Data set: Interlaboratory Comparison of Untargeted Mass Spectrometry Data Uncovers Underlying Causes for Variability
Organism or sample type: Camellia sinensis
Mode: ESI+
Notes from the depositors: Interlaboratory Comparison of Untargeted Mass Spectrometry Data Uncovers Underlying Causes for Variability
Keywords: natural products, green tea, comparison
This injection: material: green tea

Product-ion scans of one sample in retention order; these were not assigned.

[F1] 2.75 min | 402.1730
m/z 205.0498: 21; 250.1073: 100; 251.1058: 11; 251.1175: 8; 262.1080: 12; 317.9790: 12; 342.9888: 11; 361.0005: 20; 384.1441: 16; 385.1478: 9.

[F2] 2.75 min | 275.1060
m/z 107.0510: 21; 139.0399: 100; 149.0609: 27; 149.9411: 12; 150.9509: 12; 165.9389: 27; 191.0715: 14; 192.9595: 16; 195.9363: 27; 197.9321: 11.

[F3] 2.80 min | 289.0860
m/z 139.0396: 100; 140.0439: 10; 163.0404: 14; 165.0547: 10; 205.0501: 17; 254.0459: 86; 255.0480: 11; 271.0522: 10; 272.0556: 88; 273.0581: 14.

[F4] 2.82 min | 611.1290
m/z 139.0397: 43; 153.0191: 100; 154.0225: 9; 163.0396: 9; 289.0713: 37; 290.0735: 7; 303.0509: 30; 304.0539: 5; 441.0824: 11.

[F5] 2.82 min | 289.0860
m/z 123.0448: 12; 139.0406: 100; 147.0466: 7; 151.0416: 8; 163.0407: 18; 165.0546: 11; 205.0513: 20; 206.9375: 9; 254.0443: 31; 272.0563: 38.

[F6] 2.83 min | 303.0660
m/z 111.0091: 4; 139.0393: 15; 153.0187: 34; 153.0556: 8; 177.0540: 5; 179.0348: 100; 180.0381: 8; 203.0336: 10; 287.0560: 20.

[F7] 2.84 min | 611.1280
m/z 139.0400: 50; 140.0427: 4; 153.0191: 100; 154.0224: 8; 163.0393: 9; 289.0712: 21; 303.0499: 8; 441.0817: 13.

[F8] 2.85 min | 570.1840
m/z 139.0396: 6; 217.0496: 7; 238.1082: 18; 250.1073: 16; 262.1078: 100; 263.1113: 16; 327.0857: 12; 355.0817: 28; 400.1396: 66; 401.1435: 15.

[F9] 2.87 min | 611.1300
m/z 139.0397: 61; 153.0188: 100; 262.1079: 74; 263.1072: 15; 289.0719: 28; 303.0494: 41; 355.0821: 10; 400.1406: 29; 496.0136: 13; 575.1154: 12.

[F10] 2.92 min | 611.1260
m/z 139.0394: 100; 153.0180: 62; 154.0232: 10; 163.0396: 10; 250.1082: 10; 289.0706: 57; 291.0624: 10; 303.0540: 67; 340.0535: 9; 496.0084: 13.

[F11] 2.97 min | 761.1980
m/z 123.0440: 30; 139.0396: 38; 285.0753: 40; 289.0711: 100; 301.0699: 68; 303.0858: 48; 319.0807: 98; 423.1047: 27; 439.1012: 29; 457.1122: 25.

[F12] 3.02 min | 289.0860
m/z 123.0451: 20; 139.0393: 100; 153.0200: 20; 163.0384: 11; 165.0556: 8; 203.0716: 12; 205.0511: 12; 231.0653: 75; 232.0694: 13; 273.0784: 11.

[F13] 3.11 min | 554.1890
m/z 205.0499: 10; 250.1079: 100; 251.1111: 16; 262.1080: 13; 384.1441: 12.

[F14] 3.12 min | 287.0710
m/z 109.1017: 15; 123.0451: 17; 139.0399: 100; 151.0715: 11; 153.0179: 13; 165.0897: 10; 205.0514: 17; 206.9353: 12; 217.0472: 12; 245.0448: 25.

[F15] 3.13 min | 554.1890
m/z 205.0496: 9; 250.1075: 100; 251.1111: 15; 262.1072: 12; 384.1441: 13.

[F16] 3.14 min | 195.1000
m/z 72.9369: 23; 110.0717: 7; 113.9646: 70; 114.9472: 7; 114.9662: 6; 135.0432: 11; 138.0669: 100; 139.0697: 7; 165.0876: 23; 177.1659: 12.

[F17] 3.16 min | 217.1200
m/z 83.0493: 8; 89.0604: 4; 101.0603: 10; 111.0446: 54; 127.0758: 6; 155.0710: 100; 156.0743: 9; 173.0812: 66; 174.0845: 6; 199.0968: 7.

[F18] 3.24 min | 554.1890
m/z 205.0497: 8; 250.1076: 100; 251.1116: 16; 262.1075: 23; 384.1449: 15.

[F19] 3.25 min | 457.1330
m/z 123.0448: 100; 124.0479: 7; 139.0396: 61; 140.0435: 5; 151.0397: 15; 167.0346: 52; 168.0375: 6; 273.0758: 13.

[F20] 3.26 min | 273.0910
m/z 107.0501: 21; 123.0443: 100; 139.0394: 88; 147.0449: 30; 149.0616: 25; 150.9510: 16; 153.0189: 23; 163.0394: 17; 191.0722: 14; 195.9366: 23.

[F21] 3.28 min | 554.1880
m/z 205.0499: 9; 250.1080: 100; 251.1106: 16; 262.1071: 13; 384.1431: 12.

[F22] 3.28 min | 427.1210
m/z 107.0498: 100; 108.0527: 9; 139.0396: 80; 140.0435: 6; 149.0602: 7; 151.0397: 5; 153.0184: 34; 257.0807: 10; 275.0916: 23; 276.0946: 4.

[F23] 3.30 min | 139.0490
m/z 60.9874: 9; 65.0396: 21; 97.0296: 9; 98.9619: 100; 98.9837: 43; 100.9579: 25; 102.0140: 66; 110.0668: 17; 111.0456: 36; 121.0289: 43.

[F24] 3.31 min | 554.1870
m/z 139.0397: 6; 205.0509: 11; 237.1110: 5; 250.1081: 100; 251.1102: 12; 262.1099: 16; 384.1466: 16.

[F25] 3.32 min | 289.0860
m/z 139.0397: 100; 140.0428: 8; 151.0388: 8; 153.0190: 7; 163.0395: 29; 179.0701: 7; 205.0494: 16.

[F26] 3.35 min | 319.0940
m/z 133.1015: 23; 139.0394: 26; 150.9476: 15; 151.0364: 20; 153.0190: 26; 162.9900: 21; 163.0402: 17; 173.0255: 18; 217.0542: 100; 231.0337: 15.

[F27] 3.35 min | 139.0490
m/z 65.0360: 13; 86.0049: 27; 93.0319: 9; 98.9612: 100; 98.9854: 79; 100.9564: 26; 102.0115: 61; 111.0443: 23; 112.0247: 20; 121.0271: 70.

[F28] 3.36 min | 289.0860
m/z 111.0097: 7; 123.0443: 6; 139.0399: 100; 140.0424: 7; 151.0391: 6; 163.0397: 17; 179.0699: 8; 205.0491: 30; 247.0607: 6.

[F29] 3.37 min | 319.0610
m/z 123.0458: 13; 139.0373: 5; 147.0463: 21; 151.0384: 5; 165.0556: 22; 167.0340: 100; 168.0367: 8; 197.0418: 5; 217.0495: 9; 301.0755: 7.

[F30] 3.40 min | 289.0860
m/z 111.0097: 4; 123.0453: 8; 139.0395: 100; 140.0386: 5; 140.0474: 5; 151.0390: 7; 163.0405: 21; 179.0706: 6; 205.0506: 26.

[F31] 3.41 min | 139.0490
m/z 68.9973: 12; 80.9739: 10; 93.0337: 12; 97.9708: 16; 98.9611: 100; 98.9851: 73; 100.9567: 34; 102.0149: 93; 111.0447: 42; 121.0287: 35.

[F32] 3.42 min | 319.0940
m/z 123.0468: 11; 131.0500: 100; 139.0407: 7; 147.0448: 21; 163.0394: 12; 165.0536: 7; 167.0342: 28; 259.0614: 6; 273.0420: 6; 301.0673: 7.

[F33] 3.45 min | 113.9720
m/z 58.0657: 79; 59.0699: 29; 72.9394: 68; 74.0602: 22; 77.0360: 100; 90.0457: 28; 91.0529: 85; 93.0013: 18; 96.0857: 23; 98.9597: 17.

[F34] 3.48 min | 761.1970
m/z 139.0381: 35; 153.0180: 23; 289.0706: 100; 301.0680: 57; 303.0861: 59; 307.0828: 25; 319.0806: 80; 439.0954: 25; 441.1163: 31; 457.1123: 81.

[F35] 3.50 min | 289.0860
m/z 107.0484: 18; 123.0431: 12; 139.0398: 100; 149.0242: 25; 153.0206: 40; 163.0370: 19; 205.0484: 28; 215.0712: 44; 243.0660: 56; 271.0612: 23.

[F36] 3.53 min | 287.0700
m/z 107.0496: 12; 123.0456: 25; 139.0396: 100; 149.0255: 26; 153.0201: 40; 163.0396: 18; 176.9863: 16; 215.0710: 31; 243.0640: 41; 271.0614: 15.

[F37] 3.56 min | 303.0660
m/z 139.0370: 13; 149.0215: 7; 151.0386: 5; 153.0202: 6; 247.0690: 5; 257.0442: 16; 275.0552: 6; 285.0390: 100; 286.0428: 14; 287.0550: 10.

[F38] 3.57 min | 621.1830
m/z 123.0452: 61; 137.0580: 61; 139.0401: 67; 179.0708: 63; 299.0896: 49; 301.0704: 43; 303.1202: 33; 315.0513: 30; 317.1014: 100; 319.0872: 24.

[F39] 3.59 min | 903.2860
m/z 85.0288: 11; 129.0560: 16; 147.0445: 58; 291.0840: 20; 303.0491: 23; 309.0974: 100; 310.1013: 16; 449.1075: 44; 450.1115: 9; 455.1548: 16.

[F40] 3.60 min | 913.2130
m/z 139.0400: 21; 285.0764: 23; 289.0719: 33; 301.0699: 100; 302.0728: 15; 439.1025: 40; 455.0988: 37; 471.0923: 36; 609.1229: 51; 610.1337: 24.

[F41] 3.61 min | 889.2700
m/z 129.0552: 10; 147.0446: 65; 148.0483: 7; 279.0854: 10; 291.0865: 10; 303.0507: 55; 304.0530: 9; 309.0974: 100; 310.0999: 16; 441.1394: 10.

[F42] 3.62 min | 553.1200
m/z 139.0393: 30; 153.0180: 9; 233.0447: 45; 234.0489: 6; 257.0459: 13; 365.0657: 5; 383.0771: 100; 384.0796: 19; 401.0875: 5; 415.0666: 12.

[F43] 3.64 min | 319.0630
m/z 58.9830: 36; 147.0484: 45; 151.0368: 100; 153.0093: 48; 163.0392: 51; 167.0341: 79; 231.0332: 29; 259.0648: 28; 275.0535: 41; 277.0903: 30.

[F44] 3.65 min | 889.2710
m/z 85.0279: 9; 129.0565: 9; 147.0452: 77; 147.0682: 13; 148.0470: 9; 279.0895: 16; 303.0505: 67; 309.0959: 100; 310.0971: 22; 441.1436: 9.

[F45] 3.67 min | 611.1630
m/z 147.0445: 100; 148.0490: 9; 165.0555: 7; 291.0855: 14; 303.0495: 29; 304.0545: 4; 309.0984: 12.

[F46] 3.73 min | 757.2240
m/z 85.0286: 12; 129.0552: 17; 147.0446: 100; 148.0484: 9; 291.0865: 19; 303.0507: 55; 304.0527: 9; 309.0972: 93; 310.0999: 16; 455.1559: 7.

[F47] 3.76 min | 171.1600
m/z 72.0450: 50; 83.0868: 19; 89.0716: 100; 89.9404: 22; 90.0731: 4; 96.9612: 12; 112.9570: 23; 128.9519: 5; 130.9661: 25.

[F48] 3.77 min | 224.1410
m/z 79.0546: 10; 93.0698: 32; 97.9703: 18; 101.9504: 14; 119.0494: 4; 121.0645: 29; 137.9643: 6; 141.9592: 9; 165.0552: 100; 166.0578: 10.

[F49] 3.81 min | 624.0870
m/z 287.0544: 8; 304.0100: 100; 305.0115: 20; 306.0070: 13; 316.0094: 25; 317.0119: 5; 436.0328: 6; 454.0417: 33; 455.0452: 9; 456.0420: 5.

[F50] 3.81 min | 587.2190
m/z 85.0290: 22; 129.0540: 21; 139.0381: 22; 147.0449: 100; 153.0203: 19; 165.0549: 15; 257.0453: 18; 285.0349: 18; 287.0557: 78; 309.0940: 28.

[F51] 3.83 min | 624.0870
m/z 139.0408: 4; 287.0556: 7; 304.0106: 100; 305.0124: 18; 306.0087: 9; 316.0095: 24; 317.0166: 6; 436.0306: 7; 454.0395: 36; 455.0433: 9.

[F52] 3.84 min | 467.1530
m/z 139.0389: 10; 147.0447: 100; 148.0471: 11; 151.0375: 4; 153.0181: 6; 273.0772: 4; 303.0848: 24; 304.0902: 5; 319.0727: 4; 345.0052: 5.

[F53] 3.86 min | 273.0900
m/z 123.0445: 100; 124.0484: 6; 139.0397: 11; 147.0464: 10; 150.9482: 7; 163.0753: 6; 165.9367: 8; 179.9352: 5; 193.9314: 17; 195.9363: 8.

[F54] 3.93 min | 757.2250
m/z 85.0294: 7; 129.0551: 16; 139.0404: 8; 147.0445: 100; 148.0486: 10; 291.0869: 18; 303.0501: 71; 304.0603: 7; 309.0963: 50; 310.1003: 9.

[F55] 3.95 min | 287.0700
m/z 139.0395: 50; 147.0468: 8; 153.0185: 62; 163.0400: 100; 164.0429: 12; 179.0349: 17; 205.0517: 10; 249.0476: 8; 269.0918: 10; 271.0604: 14.

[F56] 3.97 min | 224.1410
m/z 79.0547: 7; 93.0703: 24; 97.9694: 15; 101.9504: 10; 121.0650: 20; 141.9608: 6; 165.0551: 100; 166.0598: 9.

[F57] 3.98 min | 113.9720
m/z 58.0605: 19; 59.0727: 48; 71.9408: 32; 72.0790: 12; 72.9955: 10; 77.0358: 100; 87.0267: 20; 87.0921: 9; 107.9511: 30.

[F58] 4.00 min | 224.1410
m/z 79.0543: 9; 93.0705: 36; 97.9687: 20; 101.9503: 17; 121.0649: 30; 137.9641: 6; 141.9600: 10; 154.0489: 15; 165.0546: 100; 166.0560: 11.

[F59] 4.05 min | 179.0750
m/z 77.0389: 6; 97.9697: 100; 97.9915: 10; 98.9623: 76; 100.9332: 12; 100.9562: 22; 108.9635: 16; 113.9626: 8; 141.9580: 29; 164.0424: 10.

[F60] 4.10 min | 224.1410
m/z 79.0546: 6; 93.0707: 28; 97.9693: 17; 101.9507: 15; 121.0657: 29; 141.9589: 8; 165.0558: 100; 166.0597: 17.

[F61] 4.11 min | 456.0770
m/z 139.0392: 9; 304.0094: 100; 305.0127: 19; 306.0074: 11; 316.0103: 32; 317.0124: 7.

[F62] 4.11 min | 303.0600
m/z 137.0236: 81; 139.0398: 100; 165.0170: 22; 166.9868: 23; 175.0083: 39; 207.9890: 52; 257.0457: 18; 262.0003: 80; 271.0283: 37; 276.0130: 30.

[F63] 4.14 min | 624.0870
m/z 136.0213: 15; 139.0473: 14; 153.0233: 26; 167.9937: 20; 304.0061: 16; 334.0215: 54; 454.0419: 100; 455.0456: 30; 486.0304: 81; 487.0319: 22.

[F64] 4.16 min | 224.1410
m/z 79.0535: 8; 93.0704: 29; 97.9699: 13; 101.9500: 16; 119.0484: 5; 121.0647: 28; 139.0400: 7; 141.9598: 11; 165.0548: 100; 166.0587: 11.

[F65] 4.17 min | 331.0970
m/z 147.0400: 11; 153.0192: 27; 163.0366: 10; 181.0506: 15; 191.0676: 9; 208.9775: 44; 269.0822: 10; 299.0555: 100; 300.0698: 10; 315.0494: 12.

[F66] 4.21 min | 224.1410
m/z 79.0543: 11; 93.0701: 39; 97.9698: 19; 101.9503: 23; 119.0491: 5; 121.0650: 27; 122.0661: 5; 141.9588: 9; 165.0561: 100; 166.0587: 16.

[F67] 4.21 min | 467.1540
m/z 131.0499: 65; 139.0391: 10; 153.0156: 7; 163.0398: 100; 164.0422: 13; 287.0941: 28; 301.0732: 7; 319.0749: 20; 319.0926: 11; 320.0825: 6.

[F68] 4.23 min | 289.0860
m/z 123.0448: 5; 139.0395: 100; 140.0448: 10; 151.0398: 9; 163.0396: 19; 179.0691: 6; 205.0499: 20.

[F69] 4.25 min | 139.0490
m/z 65.0400: 8; 79.0191: 6; 80.9756: 8; 97.0387: 7; 98.9626: 100; 98.9849: 48; 100.9586: 30; 102.0113: 29; 111.0461: 8; 121.0315: 34.

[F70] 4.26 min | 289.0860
m/z 111.0120: 6; 123.0443: 11; 139.0409: 100; 140.0458: 12; 147.0426: 17; 163.0394: 19; 179.0716: 8; 205.0477: 18; 207.0671: 6; 249.0410: 8.

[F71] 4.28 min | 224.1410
m/z 79.0537: 9; 91.0547: 5; 93.0708: 31; 97.9696: 11; 101.9507: 18; 121.0659: 24; 137.9680: 4; 141.9586: 12; 165.0544: 100; 166.0590: 10.

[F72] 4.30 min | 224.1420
m/z 79.0542: 7; 93.0710: 29; 97.9699: 17; 101.9501: 20; 121.0669: 26; 141.9575: 10; 142.9751: 5; 165.0551: 100; 166.0585: 8.

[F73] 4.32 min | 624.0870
m/z 139.0391: 9; 287.0550: 8; 304.0097: 21; 316.0101: 81; 317.0142: 15; 318.0063: 7; 454.0428: 100; 455.0452: 27; 456.0403: 13; 472.0497: 6.

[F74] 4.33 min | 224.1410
m/z 58.0646: 6; 79.0538: 10; 93.0709: 28; 97.9695: 20; 101.9509: 26; 121.0654: 34; 141.9604: 10; 165.0556: 100; 166.0587: 11.

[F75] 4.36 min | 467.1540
m/z 131.0501: 74; 132.0531: 8; 163.0394: 100; 164.0425: 11; 287.0913: 16; 319.0819: 48; 320.0863: 8.

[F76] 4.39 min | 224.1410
m/z 79.0546: 8; 93.0702: 31; 97.9686: 11; 101.9502: 21; 121.0652: 26; 141.9623: 5; 165.0554: 100; 166.0595: 6.

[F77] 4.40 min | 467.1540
m/z 131.0504: 55; 132.0551: 7; 139.0379: 6; 163.0400: 100; 287.0886: 15; 288.0898: 7; 319.0675: 13; 319.0826: 43; 320.0850: 12; 321.0562: 25.

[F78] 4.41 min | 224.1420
m/z 58.0647: 5; 79.0542: 5; 93.0700: 27; 97.9683: 10; 101.9497: 22; 119.0497: 6; 121.0650: 30; 141.9577: 4; 165.0553: 100; 166.0585: 9.

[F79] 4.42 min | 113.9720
m/z 58.0623: 24; 59.0780: 16; 72.9389: 100; 74.0967: 17; 75.0262: 14; 77.0392: 61; 81.9982: 54; 82.0144: 19; 91.0549: 25; 102.0578: 33.

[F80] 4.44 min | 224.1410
m/z 79.0547: 8; 93.0703: 28; 97.9696: 11; 101.9514: 22; 121.0650: 26; 138.9716: 4; 141.9592: 7; 165.0554: 100; 166.0579: 12.

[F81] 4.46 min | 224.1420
m/z 58.0667: 5; 79.0546: 9; 93.0699: 27; 97.9692: 13; 101.9503: 14; 121.0648: 25; 141.9598: 6; 154.0506: 23; 165.0561: 100; 166.0585: 14.

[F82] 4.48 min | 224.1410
m/z 79.0543: 7; 93.0702: 29; 97.9697: 6; 101.9499: 23; 110.0613: 13; 121.0654: 34; 141.9594: 5; 154.0505: 58; 165.0550: 100; 166.0580: 11.

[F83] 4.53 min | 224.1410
m/z 93.0699: 35; 97.9692: 11; 101.9499: 19; 121.0649: 31; 122.0666: 5; 137.9648: 6; 141.9597: 6; 165.0555: 100; 166.0571: 8; 182.9638: 5.

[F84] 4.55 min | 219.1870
m/z 121.1027: 6; 136.9310: 13; 161.0999: 4; 178.1215: 8; 203.1437: 100; 204.1465: 21.

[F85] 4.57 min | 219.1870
m/z 119.0480: 8; 121.1022: 5; 136.9325: 15; 161.1325: 4; 178.1218: 11; 203.1436: 100; 204.1465: 21.

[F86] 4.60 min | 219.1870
m/z 111.0004: 4; 117.0693: 4; 119.0494: 22; 121.1052: 5; 134.9580: 6; 136.9316: 56; 163.0395: 17; 178.1259: 21; 203.1425: 100; 204.1457: 14.

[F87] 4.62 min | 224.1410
m/z 79.0541: 8; 93.0698: 40; 97.9685: 10; 101.9504: 22; 121.0658: 31; 141.9592: 8; 165.0552: 100; 166.0586: 11.

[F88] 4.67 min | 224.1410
m/z 79.0536: 8; 93.0704: 28; 97.9683: 13; 101.9511: 21; 121.0652: 30; 141.9587: 6; 165.0550: 100; 166.0582: 12; 180.1757: 13; 208.1725: 15.

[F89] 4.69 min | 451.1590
m/z 131.0500: 72; 132.0541: 5; 147.0448: 100; 148.0478: 12; 287.0932: 12; 303.0866: 45; 304.0891: 7.

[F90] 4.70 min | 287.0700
m/z 81.0785: 8; 139.0398: 100; 147.0466: 8; 163.0374: 16; 177.0897: 9; 179.0376: 9; 225.1488: 9; 243.1557: 8; 249.0494: 23; 258.0359: 12.

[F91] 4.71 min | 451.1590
m/z 131.0503: 58; 132.0525: 5; 147.0445: 100; 148.0488: 8; 287.0922: 14; 288.0968: 4; 303.0883: 40; 304.0911: 7.

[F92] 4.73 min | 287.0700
m/z 123.0449: 23; 139.0400: 100; 163.0728: 44; 165.0147: 10; 165.0507: 14; 207.0639: 10; 243.1579: 8; 249.0439: 28; 250.0646: 9; 271.0513: 9.

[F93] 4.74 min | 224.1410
m/z 79.0547: 7; 93.0704: 34; 97.9683: 13; 101.9495: 25; 119.0482: 5; 121.0655: 24; 138.9728: 5; 142.9782: 8; 165.0551: 100; 166.0580: 9.

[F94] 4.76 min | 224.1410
m/z 79.0545: 8; 93.0706: 31; 97.9695: 10; 101.9509: 29; 121.0655: 28; 141.9619: 4; 165.0552: 100; 166.0590: 8.

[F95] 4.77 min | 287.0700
m/z 123.0441: 18; 139.0399: 100; 147.0429: 13; 163.0444: 12; 228.9102: 12; 232.0550: 13; 245.9356: 11; 247.0356: 14; 247.9521: 18; 249.0453: 22.

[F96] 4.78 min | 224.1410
m/z 79.0549: 7; 91.0531: 4; 93.0705: 34; 97.9697: 10; 101.9507: 29; 119.0515: 6; 121.0643: 32; 141.9618: 6; 165.0551: 100; 166.0581: 11.

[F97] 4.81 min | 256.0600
m/z 165.9781: 5; 194.0099: 100; 195.0122: 12; 196.0058: 11.

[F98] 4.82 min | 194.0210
m/z 71.9511: 5; 72.9366: 8; 110.0720: 11; 113.9640: 34; 135.0445: 18; 138.0666: 100; 139.0704: 7; 165.9781: 8.

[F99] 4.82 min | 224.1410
m/z 79.0554: 10; 91.0544: 5; 93.0703: 33; 97.9702: 7; 101.9517: 19; 119.0517: 4; 121.0647: 33; 142.9777: 7; 165.0548: 100; 166.0592: 15.

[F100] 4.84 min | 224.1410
m/z 79.0539: 9; 91.0528: 5; 93.0703: 33; 101.9517: 24; 119.0499: 5; 121.0647: 31; 141.9368: 4; 165.0556: 100; 166.0582: 16; 182.9628: 4.

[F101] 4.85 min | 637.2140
m/z 139.0397: 25; 299.1283: 24; 311.1269: 49; 313.0683: 22; 317.1388: 75; 329.1375: 63; 329.1593: 16; 467.1704: 100; 468.1720: 30; 619.1822: 33.

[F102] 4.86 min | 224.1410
m/z 79.0541: 12; 93.0711: 35; 97.9690: 7; 101.9516: 29; 121.0661: 25; 122.0679: 5; 138.9684: 4; 165.0545: 100; 166.0584: 9.

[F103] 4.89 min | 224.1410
m/z 79.0546: 8; 93.0694: 28; 101.9501: 23; 119.0497: 5; 121.0647: 31; 141.9580: 5; 165.0556: 100; 166.0583: 8.

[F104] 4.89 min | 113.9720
m/z 59.0740: 100; 72.9357: 49; 73.9412: 13; 77.0380: 14; 82.0156: 53; 88.0244: 35; 91.0616: 14; 98.0795: 16; 98.9641: 21; 98.9841: 17.

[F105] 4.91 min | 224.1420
m/z 79.0525: 6; 93.0695: 47; 97.9683: 6; 101.9494: 25; 121.0653: 27; 122.0681: 5; 138.9724: 5; 165.0556: 100; 166.0588: 10.

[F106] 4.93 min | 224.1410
m/z 58.0648: 6; 60.0815: 5; 79.0541: 6; 93.0704: 36; 97.9681: 8; 101.9502: 21; 121.0658: 30; 122.0666: 5; 165.0551: 100; 166.0578: 14.

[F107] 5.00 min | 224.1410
m/z 58.0647: 4; 79.0544: 8; 93.0703: 38; 97.9698: 6; 101.9503: 29; 121.0653: 28; 122.0689: 7; 142.9762: 4; 165.0548: 100; 166.0605: 13.

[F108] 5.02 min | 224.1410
m/z 79.0544: 7; 93.0712: 38; 97.9697: 20; 101.9505: 27; 121.0652: 35; 141.9360: 4; 141.9604: 6; 165.0553: 100; 166.0601: 13.

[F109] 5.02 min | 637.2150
m/z 299.1281: 32; 311.1266: 86; 317.1373: 65; 329.1376: 96; 439.1408: 24; 467.1705: 100; 468.1678: 27; 619.1784: 76; 620.1773: 52; 637.2122: 15.

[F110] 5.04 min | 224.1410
m/z 79.0544: 5; 91.0545: 4; 93.0699: 41; 97.9685: 11; 101.9507: 30; 121.0655: 32; 138.9705: 4; 141.9596: 5; 165.0550: 100; 166.0601: 13.

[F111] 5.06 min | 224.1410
m/z 79.0540: 8; 93.0700: 37; 94.0719: 5; 97.9686: 12; 101.9503: 28; 121.0653: 23; 141.9586: 7; 142.9769: 5; 165.0548: 100; 166.0582: 8.

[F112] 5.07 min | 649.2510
m/z 109.0599: 22; 139.0404: 76; 163.0369: 27; 271.1339: 45; 323.1618: 27; 329.1748: 55; 331.1859: 17; 341.1752: 100; 479.2094: 77; 480.2065: 18.

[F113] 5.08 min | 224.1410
m/z 79.0544: 7; 93.0700: 36; 97.9700: 11; 101.9508: 31; 119.0516: 8; 121.0657: 27; 165.0551: 100; 166.0578: 10.

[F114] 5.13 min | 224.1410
m/z 58.0652: 6; 79.0550: 8; 93.0699: 32; 97.9703: 8; 101.9509: 26; 119.0518: 8; 121.0652: 22; 165.0554: 100; 166.0611: 10.

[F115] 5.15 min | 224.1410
m/z 79.0544: 4; 93.0698: 42; 97.9705: 7; 101.9503: 27; 119.0488: 6; 121.0661: 27; 137.9665: 6; 165.0557: 100; 166.0591: 9.

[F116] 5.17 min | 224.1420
m/z 79.0544: 8; 93.0707: 27; 97.9682: 5; 101.9498: 28; 121.0646: 27; 142.9815: 5; 165.0551: 100; 166.0583: 7.

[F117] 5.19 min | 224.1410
m/z 79.0536: 9; 93.0700: 35; 97.9688: 5; 101.9499: 28; 121.0655: 34; 141.9583: 4; 142.9765: 5; 165.0558: 100; 166.0559: 9.

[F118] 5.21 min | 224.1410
m/z 79.0543: 7; 93.0698: 35; 97.9702: 6; 101.9495: 27; 119.0488: 6; 121.0658: 27; 165.0559: 100; 166.0578: 11.
